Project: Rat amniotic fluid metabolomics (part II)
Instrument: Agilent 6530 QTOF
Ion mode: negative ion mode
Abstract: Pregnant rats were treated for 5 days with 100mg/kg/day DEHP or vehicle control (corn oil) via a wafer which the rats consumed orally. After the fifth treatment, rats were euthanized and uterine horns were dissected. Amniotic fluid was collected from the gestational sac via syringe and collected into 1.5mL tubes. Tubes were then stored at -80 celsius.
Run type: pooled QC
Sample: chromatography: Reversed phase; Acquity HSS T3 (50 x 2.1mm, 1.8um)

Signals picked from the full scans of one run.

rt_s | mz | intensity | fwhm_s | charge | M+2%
382 | 131.071 | 1.0e4 | 7 | 1 | -
382 | 397.107 | 1.8e3 | 6 | 1 | -
382 | 199.058 | 2.2e3 | 5 | - | -
383 | 576.275 | 7.2e3 | 4 | 1 | 6
383 | 566.247 | 4.0e3 | 5 | 1 | 38
383 | 638.248 | 1.8e3 | 4 | - | -
384 | 215.015 | 2.9e3 | 8 | - | -
387 | 204.066 | 1.6e3 | 4 | - | -
389 | 215.022 | 2.8e3 | 6 | - | -
393 | 178.976 | 1.7e3 | 71 | - | -
394 | 734.345 | 3.9e3 | 5 | 1 | 10
394 | 688.339 | 1.9e3 | 4 | 1 | -
395 | 724.315 | 3.1e3 | 4 | 1 | 43
396 | 226.018 | 6.8e3 | 8 | 1 | -
396 | 926.416 | 1.7e3 | 4 | 2 | -
396 | 670.355 | 1.7e3 | 4 | 1 | -
396 | 413.122 | 3.4e3 | 5 | 1 | -
396 | 283.132 | 3.0e3 | 5 | 1 | -
396 | 381.111 | 2.2e3 | 6 | 1 | 35
397 | 755.384 | 3.9e3 | 6 | - | -
398 | 279.147 | 1.6e3 | 4 | - | -
398 | 762.320 | 3.8e3 | 4 | 1 | 13
398 | 311.158 | 3.1e3 | 4 | 1 | -
399 | 241.119 | 5.6e3 | 5 | - | -
400 | 283.083 | 3.5e3 | 6 | 1 | -
401 | 131.071 | 2.7e3 | 8 | 1 | -
407 | 729.390 | 4.2e3 | 4 | 1 | 12
409 | 794.357 | 1.6e3 | 5 | 2 | -
410 | 174.056 | 3.1e3 | 10 | - | -
410 | 232.915 | 1.8e3 | 73 | - | -
411 | 164.928 | 4.3e3 | 185 | - | -
411 | 304.912 | 1.6e3 | 5 | - | -
414 | 179.055 | 1.7e3 | 89 | - | -
418 | 161.046 | 1.7e3 | 119 | - | -
419 | 383.230 | 2.2e3 | 4 | - | -
420 | 138.019 | 1.6e3 | 6 | - | -
422 | 243.134 | 2.0e3 | 6 | - | -
422 | 165.055 | 1.1e4 | 7 | 1 | -
423 | 376.151 | 3.1e3 | 5 | 1 | -
423 | 526.781 | 1.9e3 | 4 | 2 | -
426 | 232.995 | 6.0e3 | 7 | 1 | 13
429 | 178.976 | 1.9e3 | 73 | - | -
430 | 172.097 | 2.0e3 | 5 | - | -
430 | 217.019 | 5.5e3 | 11 | - | -
438 | 242.991 | 2.3e3 | 11 | - | -
441 | 310.931 | 2.3e3 | 163 | - | -
441 | 282.991 | 1.7e3 | 6 | 1 | -
442 | 280.993 | 1.9e3 | 6 | - | -
443 | 262.026 | 1.6e3 | 5 | - | -
443 | 272.054 | 4.2e3 | 6 | 1 | -
444 | 749.362 | 6.6e3 | 4 | 2 | -
444 | 195.065 | 1.5e3 | 5 | - | -
445 | 413.122 | 5.7e3 | 5 | 1 | -
445 | 429.087 | 1.9e3 | 5 | 1 | -
445 | 403.093 | 2.1e3 | 4 | - | -
446 | 444.246 | 2.0e3 | 5 | 1 | -
447 | 233.016 | 2.4e3 | 6 | - | -
447 | 585.248 | 7.2e3 | 4 | 2 | -
447 | 151.039 | 3.9e3 | 7 | 1 | -
447 | 603.235 | 2.2e3 | 4 | 2 | -
447 | 164.035 | 1.8e3 | 8 | - | -
448 | 165.032 | 5.7e3 | 8 | - | -
448 | 222.990 | 1.5e3 | 7 | - | -
449 | 140.986 | 4.5e3 | 225 | - | -
449 | 242.989 | 2.0e3 | 6 | - | -
451 | 275.103 | 4.7e3 | 6 | 1 | -
451 | 229.017 | 3.2e3 | 9 | - | -
456 | 248.962 | 2.1e3 | 80 | - | -
458 | 181.016 | 1.6e3 | 5 | - | -
458 | 144.045 | 3.8e3 | 5 | - | -
461 | 376.219 | 1.6e3 | 10 | - | -
461 | 374.221 | 5.3e3 | 8 | - | -
462 | 206.081 | 1.9e3 | 6 | - | -
464 | 583.273 | 4.3e3 | 5 | 1 | 10
464 | 179.056 | 1.6e3 | 10 | - | -
465 | 217.021 | 2.0e3 | 11 | - | -
465 | 485.251 | 1.8e3 | 4 | 1 | -
466 | 666.358 | 2.3e3 | 5 | 1 | 28
469 | 248.963 | 2.2e3 | 30 | - | -
471 | 180.973 | 3.1e3 | 172 | - | -
472 | 130.962 | 1.5e3 | 77 | - | -
473 | 215.033 | 2.0e3 | 20 | - | -
473 | 232.916 | 1.6e3 | 15 | - | -
476 | 345.150 | 2.9e3 | 5 | 1 | -
476 | 245.093 | 1.7e3 | 6 | - | -
477 | 277.156 | 7.5e3 | 5 | 1 | -
480 | 207.931 | 1.4e3 | 92 | - | -
482 | 335.023 | 2.0e3 | 11 | 1 | -
482 | 242.944 | 5.4e3 | 187 | - | -
482 | 232.916 | 1.7e3 | 13 | - | -
483 | 304.914 | 1.7e3 | 111 | - | -
485 | 102.957 | 2.8e3 | 166 | - | -
485 | 255.134 | 1.7e3 | 5 | - | -
488 | 518.334 | 1.5e3 | 4 | 1 | -
489 | 194.983 | 5.9e3 | 13 | 1 | 39
490 | 245.048 | 1.8e3 | 4 | - | -
491 | 256.955 | 1.5e3 | 8 | - | -
492 | 266.983 | 2.0e3 | 9 | - | -
493 | 196.981 | 2.2e3 | 6 | - | -
493 | 815.379 | 2.6e3 | 3 | 1 | -
